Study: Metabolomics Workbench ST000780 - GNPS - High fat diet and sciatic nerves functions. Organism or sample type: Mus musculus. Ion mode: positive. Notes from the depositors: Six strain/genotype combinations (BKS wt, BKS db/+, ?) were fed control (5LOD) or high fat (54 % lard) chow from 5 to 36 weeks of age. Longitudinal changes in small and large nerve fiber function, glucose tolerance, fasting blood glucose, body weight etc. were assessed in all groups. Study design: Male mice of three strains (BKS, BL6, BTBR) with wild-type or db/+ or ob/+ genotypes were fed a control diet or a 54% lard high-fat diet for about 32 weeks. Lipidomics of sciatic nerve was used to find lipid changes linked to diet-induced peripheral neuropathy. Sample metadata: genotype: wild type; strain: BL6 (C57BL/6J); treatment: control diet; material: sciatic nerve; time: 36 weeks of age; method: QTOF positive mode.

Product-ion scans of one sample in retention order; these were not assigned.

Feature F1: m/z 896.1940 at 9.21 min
146.9817 112 / 184.0729 118 / 690.6458 223 / 691.6470 46 / 711.6241 127 / 712.6281 750 / 713.6309 130 / 835.6181 102 / 836.6190 1000 / 837.6199 247 / 872.7080 68 / 873.7095 53 / 894.6901 270 / 896.1940 193

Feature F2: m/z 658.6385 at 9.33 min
360.3530 164 / 640.6273 1000 / 658.6464 416

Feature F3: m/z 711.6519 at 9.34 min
59.0633 193 / 265.2542 61 / 409.3318 239 / 410.3324 215 / 411.3462 475 / 412.3499 451 / 437.3620 418 / 438.3645 681 / 524.4622 61 / 577.5295 87 / 578.5239 1000 / 605.5528 96 / 606.5483 364 / 680.6221 103

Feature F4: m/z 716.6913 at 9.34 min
59.0630 296 / 339.2880 49 / 378.2756 42 / 575.5184 72 / 601.5164 39 / 699.4894 12 / 716.6895 1000

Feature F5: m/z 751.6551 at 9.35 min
59.0626 119 / 340.2893 15 / 362.2789 16 / 437.3504 17 / 437.3651 26 / 547.4715 19 / 579.5115 30 / 579.5335 20 / 603.5398 41 / 610.5168 31 / 691.5540 55 / 708.4947 127 / 734.5862 34 / 751.6494 1000

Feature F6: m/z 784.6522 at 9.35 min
184.0735 118 / 264.2672 170 / 321.2076 49 / 337.2419 40 / 395.3491 61 / 504.3462 92 / 586.5911 86 / 590.4504 139 / 604.6008 203 / 622.6095 62 / 696.5812 82 / 702.6093 105 / 766.6521 519 / 784.6476 1000

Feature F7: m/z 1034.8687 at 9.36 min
572.5357 71 / 574.5541 96 / 590.5511 71 / 592.5687 49 / 894.6946 133 / 1016.8475 1000

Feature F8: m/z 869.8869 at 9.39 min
184.0730 676 / 578.5190 88 / 579.5250 65 / 683.5826 93 / 686.6064 97 / 807.5856 91 / 810.6068 307 / 834.7477 64 / 835.6171 146 / 844.6801 841 / 845.6792 246 / 865.7034 81 / 866.6587 1000 / 867.6618 258

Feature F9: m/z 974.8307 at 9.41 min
184.0741 22 / 264.2688 46 / 530.5303 31 / 532.5385 7 / 548.5394 11 / 872.7048 29 / 873.7128 34 / 874.7117 23 / 875.7155 58 / 887.7361 7 / 894.6954 14 / 895.6973 12 / 896.6910 8 / 974.8369 1000

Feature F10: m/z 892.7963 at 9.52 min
573.4858 51 / 575.5020 913 / 577.5169 454 / 592.4997 64 / 593.5074 99 / 601.5181 519 / 603.5334 686 / 619.5258 64 / 709.6028 53 / 833.6013 103 / 839.7487 56 / 857.7567 819 / 875.7657 236 / 892.7880 1000

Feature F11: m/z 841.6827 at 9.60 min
520.4434 232 / 543.4402 298 / 544.4420 556 / 545.4540 416 / 546.4573 770 / 569.4567 273 / 570.4573 568 / 572.4757 224 / 574.4902 282 / 597.4855 226 / 598.4875 578 / 600.5045 236 / 602.5219 358 / 824.6790 1000

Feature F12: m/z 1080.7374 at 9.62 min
184.0726 47 / 886.7208 914 / 1045.8790 1000 / 1063.8883 481 / 1080.7476 314

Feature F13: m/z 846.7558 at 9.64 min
100.1129 151 / 184.0733 940 / 185.0765 61 / 661.6105 1000 / 788.6168 147 / 843.9913 44

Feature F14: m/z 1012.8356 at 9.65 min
313.2743 151 / 339.2901 41 / 401.2907 41 / 427.3044 84 / 549.4892 29 / 551.5031 129 / 577.5178 87 / 594.5823 96 / 612.5900 193 / 622.6132 32 / 640.6187 77 / 977.8512 37 / 994.8578 32 / 1012.8461 1000

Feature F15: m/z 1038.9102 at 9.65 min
383.2806 50 / 401.2898 116 / 427.3053 221 / 592.5619 64 / 594.5812 379 / 602.5872 71 / 612.5915 835 / 620.5960 224 / 638.6069 147 / 640.6218 71 / 844.6758 153 / 1003.8730 276 / 1020.8768 1000 / 1021.8776 156

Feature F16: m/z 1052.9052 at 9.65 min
184.0760 23 / 264.2674 16 / 366.3757 72 / 394.4021 46 / 427.3059 17 / 561.5268 20 / 589.5656 34 / 594.5786 35 / 607.5834 17 / 858.6956 218 / 976.8589 94 / 994.8552 15 / 1034.8854 300 / 1052.9077 1000

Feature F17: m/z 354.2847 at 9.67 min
59.0519 67 / 87.0457 71 / 89.0629 23 / 103.0769 421 / 148.8892 22 / 163.1335 31 / 175.1338 278 / 232.9897 27 / 233.9894 156 / 301.2333 31 / 319.2630 54 / 337.2319 83 / 337.3148 22 / 354.2843 1000

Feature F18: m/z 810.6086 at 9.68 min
184.0735 102 / 264.2690 209 / 612.6116 140 / 627.5244 64 / 630.6171 370 / 648.6323 90 / 751.5266 45 / 751.5501 43 / 792.6649 1000 / 795.6315 139

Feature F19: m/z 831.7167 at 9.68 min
59.0631 205 / 184.0730 20 / 395.4054 9 / 690.6431 103 / 829.0626 14 / 831.7142 1000

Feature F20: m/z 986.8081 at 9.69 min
239.2363 13 / 285.2421 41 / 313.2728 135 / 341.3071 12 / 383.2777 13 / 401.2865 49 / 411.3063 9 / 429.3186 39 / 523.4700 91 / 551.4993 123 / 569.5100 11 / 887.7270 54 / 926.6705 14 / 986.8168 1000

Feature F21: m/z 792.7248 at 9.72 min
492.4108 272 / 493.4177 338 / 494.4273 366 / 495.4309 359 / 519.4344 492 / 520.4432 867 / 521.4462 1000 / 547.4675 424 / 548.4728 482 / 549.4741 724 / 575.4928 385 / 576.5026 375 / 577.5059 672 / 775.6663 287

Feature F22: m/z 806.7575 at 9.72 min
59.0621 185 / 100.1126 777 / 184.0729 375 / 508.4424 139 / 509.4479 197 / 533.4545 188 / 534.4615 387 / 535.4598 541 / 548.4753 183 / 549.4814 218 / 563.4944 135 / 575.4932 199 / 691.6522 1000 / 746.6129 280

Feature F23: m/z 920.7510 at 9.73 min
465.3563 38 / 491.3718 35 / 493.3886 39 / 575.5008 152 / 601.5179 52 / 603.5320 396 / 605.5469 31 / 735.6367 34 / 764.6419 35 / 775.6710 59 / 861.6302 33 / 885.7884 130 / 903.7993 50 / 920.7444 1000

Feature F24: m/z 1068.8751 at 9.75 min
184.0724 18 / 873.7070 51 / 874.7170 315 / 1033.8766 112 / 1050.9016 107 / 1051.8905 60 / 1068.8766 1000

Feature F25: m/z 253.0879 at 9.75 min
59.0632 468 / 116.9688 757 / 134.9788 60 / 195.0372 1000 / 253.0911 99

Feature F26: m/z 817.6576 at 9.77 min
519.4392 355 / 520.4431 606 / 521.4540 300 / 522.4585 487 / 545.4547 548 / 546.4576 1000 / 548.4738 283 / 571.4700 200 / 572.4733 432 / 573.4849 334 / 574.4890 745 / 576.5034 195 / 602.5193 238 / 800.6808 475

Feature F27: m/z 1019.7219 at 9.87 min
116.9684 61 / 195.0357 1000 / 825.6823 163 / 1019.7209 668

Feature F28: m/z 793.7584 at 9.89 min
493.4244 173 / 494.4280 271 / 496.4427 111 / 519.4393 299 / 520.4424 503 / 521.4532 790 / 522.4559 1000 / 547.4700 469 / 548.4728 791 / 549.4853 264 / 550.4887 506 / 575.5017 109 / 576.5054 281 / 776.6811 112

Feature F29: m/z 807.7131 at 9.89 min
59.0634 91 / 493.4236 25 / 519.4422 32 / 520.4421 61 / 521.4526 83 / 522.4570 102 / 547.4702 90 / 548.4719 82 / 549.4799 34 / 550.4846 52 / 553.4758 23 / 575.5003 25 / 576.5051 54 / 807.7103 1000

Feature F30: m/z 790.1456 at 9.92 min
184.0737 549 / 185.0779 105 / 605.5478 1000 / 675.6261 61

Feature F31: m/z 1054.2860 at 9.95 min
253.0889 45 / 264.2724 50 / 281.0518 63 / 355.0685 101 / 429.0895 66 / 503.1138 55 / 617.6077 82 / 634.6315 40 / 635.6229 60 / 651.6558 33 / 652.6462 33 / 1035.9006 502 / 1036.9099 55 / 1054.2854 1000

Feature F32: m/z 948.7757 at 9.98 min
449.3584 18 / 491.3732 25 / 493.3864 120 / 503.4071 55 / 504.4138 15 / 505.4245 24 / 533.4209 20 / 601.5155 53 / 602.5309 19 / 603.5337 131 / 763.6667 40 / 792.6659 41 / 803.6940 62 / 948.7826 1000

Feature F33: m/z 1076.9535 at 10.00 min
630.6149 56 / 631.6195 73 / 632.6305 344 / 648.6290 51 / 650.6420 702 / 1058.9196 1000

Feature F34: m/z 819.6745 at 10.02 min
519.4406 113 / 520.4433 193 / 521.4563 212 / 522.4591 349 / 545.4560 133 / 546.4590 257 / 547.4707 620 / 548.4732 1000 / 550.4908 104 / 573.4859 184 / 574.4903 405 / 575.5020 143 / 576.5056 332 / 802.6979 162

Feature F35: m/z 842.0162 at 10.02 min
184.0724 940 / 519.4375 242 / 521.4606 421 / 522.4458 338 / 546.4630 264 / 547.4780 801 / 548.4724 1000 / 571.4797 246 / 573.4822 181 / 574.4921 339 / 575.4993 532 / 576.5120 335 / 823.6996 187 / 842.0270 219

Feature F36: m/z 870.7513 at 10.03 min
261.2213 85 / 263.2367 119 / 311.2583 72 / 337.2737 76 / 571.4675 434 / 573.4817 1000 / 575.4968 398 / 597.4851 65 / 599.4972 855 / 601.5094 109 / 835.7122 169 / 853.7189 813 / 867.9595 75 / 870.7443 528

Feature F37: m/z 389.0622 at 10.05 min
116.9688 284 / 134.9789 49 / 195.0368 1000 / 371.0550 177 / 389.0658 47

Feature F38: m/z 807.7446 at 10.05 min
508.4418 158 / 510.4605 137 / 521.4523 130 / 522.4572 239 / 533.4552 149 / 534.4580 279 / 535.4708 527 / 536.4746 1000 / 547.4706 255 / 548.4746 577 / 550.4884 211 / 561.4866 148 / 562.4899 407 / 564.5053 147

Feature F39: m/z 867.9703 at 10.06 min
184.0753 152 / 311.2535 158 / 522.4554 231 / 523.4686 1000 / 547.4724 236 / 551.4937 118 / 594.5161 164 / 595.4753 365 / 623.4868 330 / 623.5090 168 / 663.6232 116 / 684.5923 337 / 808.5917 471 / 851.7043 262

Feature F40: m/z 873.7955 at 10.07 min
184.0743 557 / 572.4734 163 / 573.4800 428 / 574.4871 791 / 575.4934 1000 / 576.4984 980 / 577.5079 401 / 578.5111 299 / 599.4957 209 / 600.5034 500 / 601.5090 803 / 602.5129 757 / 838.7238 125 / 856.7357 972

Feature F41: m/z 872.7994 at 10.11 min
184.0735 556 / 572.4731 229 / 573.4818 562 / 574.4887 620 / 575.4952 1000 / 576.5046 413 / 577.5080 445 / 598.4883 225 / 599.4960 513 / 600.5040 462 / 601.5096 716 / 603.5261 147 / 837.7188 120 / 855.7319 888

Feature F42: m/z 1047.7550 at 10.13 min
116.9679 44 / 195.0363 1000 / 853.7125 64 / 1047.7532 732

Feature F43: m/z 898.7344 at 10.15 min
575.4966 136 / 576.5027 215 / 577.5067 203 / 597.4839 102 / 598.4869 359 / 599.4949 677 / 600.5027 623 / 601.5109 1000 / 602.5181 337 / 603.5222 386 / 626.5178 118 / 627.5219 159 / 863.7354 84 / 881.7458 958

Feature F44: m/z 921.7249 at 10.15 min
311.2357 87 / 574.4896 61 / 575.5022 636 / 576.5059 1000 / 600.5045 47 / 621.4877 65 / 622.4896 148 / 623.4990 67 / 624.5044 159 / 647.5006 71 / 648.5052 194 / 649.5173 59 / 650.5196 176 / 904.7403 290

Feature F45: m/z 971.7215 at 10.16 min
195.0359 1000 / 626.5156 59 / 650.5214 56 / 846.5439 43 / 971.7156 462

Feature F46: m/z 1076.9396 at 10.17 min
264.2685 66 / 614.6198 80 / 632.6297 159 / 1058.9205 1000 / 1076.9319 302

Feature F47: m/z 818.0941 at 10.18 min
184.0736 1000 / 185.0763 115 / 186.0754 42 / 547.4525 43 / 547.4703 96 / 549.4880 46 / 801.6767 40

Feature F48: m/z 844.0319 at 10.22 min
184.0721 1000 / 185.0801 45 / 573.4904 96 / 808.7068 41 / 826.7874 84

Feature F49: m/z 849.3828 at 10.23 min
547.4688 76 / 548.4733 283 / 549.4783 460 / 550.4872 478 / 551.4920 440 / 552.4947 179 / 573.4820 91 / 574.4892 356 / 575.4943 676 / 576.5020 880 / 577.5073 1000 / 578.5105 415 / 603.5238 103 / 832.7295 96

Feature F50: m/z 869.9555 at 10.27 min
184.0723 463 / 195.0377 96 / 265.2924 56 / 574.4909 164 / 684.5898 179 / 685.5923 269 / 810.5877 146 / 834.6681 49 / 852.7238 200 / 853.7086 1000 / 853.7514 225

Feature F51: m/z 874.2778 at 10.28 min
573.4849 379 / 574.4883 789 / 575.4984 643 / 576.5027 1000 / 577.5099 247 / 578.5197 122 / 599.5002 197 / 600.5046 452 / 601.5146 410 / 602.5186 760 / 603.5242 143 / 838.7322 44 / 856.7422 302 / 857.7462 98

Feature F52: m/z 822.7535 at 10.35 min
239.2372 67 / 523.4665 643 / 547.7291 47 / 549.4813 1000 / 550.4702 58 / 550.8224 64 / 551.0204 106 / 551.2037 49 / 551.3766 49 / 551.4962 441 / 577.5125 680 / 805.7216 76 / 820.1130 51 / 822.7435 375

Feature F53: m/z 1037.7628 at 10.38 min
116.9703 39 / 195.0358 800 / 843.6638 66 / 849.7397 55 / 853.7102 35 / 855.7259 45 / 879.7413 218 / 1037.7585 1000

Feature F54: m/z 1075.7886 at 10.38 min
195.0361 1000 / 881.7429 202 / 1075.7822 892

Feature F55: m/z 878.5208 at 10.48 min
575.4988 68 / 576.5023 351 / 577.5081 795 / 578.5118 1000 / 579.5166 741 / 580.5233 407 / 581.5287 184 / 602.5198 142 / 603.5209 407 / 604.5251 616 / 605.5331 468 / 606.5415 257 / 607.5427 161 / 861.7661 114

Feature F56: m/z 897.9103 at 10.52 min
184.0726 94 / 549.4890 269 / 563.4996 1000 / 565.5196 218 / 575.5038 622 / 576.4938 108 / 577.5190 829 / 589.5170 841 / 591.5334 389 / 599.5067 110 / 600.5036 146 / 603.5295 721 / 862.7726 102 / 880.7325 132

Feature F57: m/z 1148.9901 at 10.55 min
630.6144 42 / 648.6237 49 / 954.7837 123 / 1130.9843 1000 / 1148.9896 473

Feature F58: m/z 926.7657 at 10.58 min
289.2534 69 / 339.2892 107 / 575.5024 65 / 577.5170 415 / 599.5018 172 / 601.5167 290 / 603.5318 813 / 625.5143 60 / 627.5315 1000 / 629.5482 409 / 631.5630 72 / 653.5488 359 / 891.7783 92 / 909.7860 626

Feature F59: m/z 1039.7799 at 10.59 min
116.9694 62 / 184.0722 69 / 195.0359 1000 / 844.6719 153 / 845.6773 928 / 851.7807 90 / 855.7458 48 / 877.7842 53 / 881.7545 811

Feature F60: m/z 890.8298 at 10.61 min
576.5062 171 / 577.5081 313 / 589.5190 257 / 590.5200 878 / 591.5256 1000 / 592.5336 260 / 593.5371 247 / 602.5203 183 / 603.5245 474 / 604.5359 349 / 605.5409 466 / 617.5403 154 / 619.5583 127 / 873.7778 156
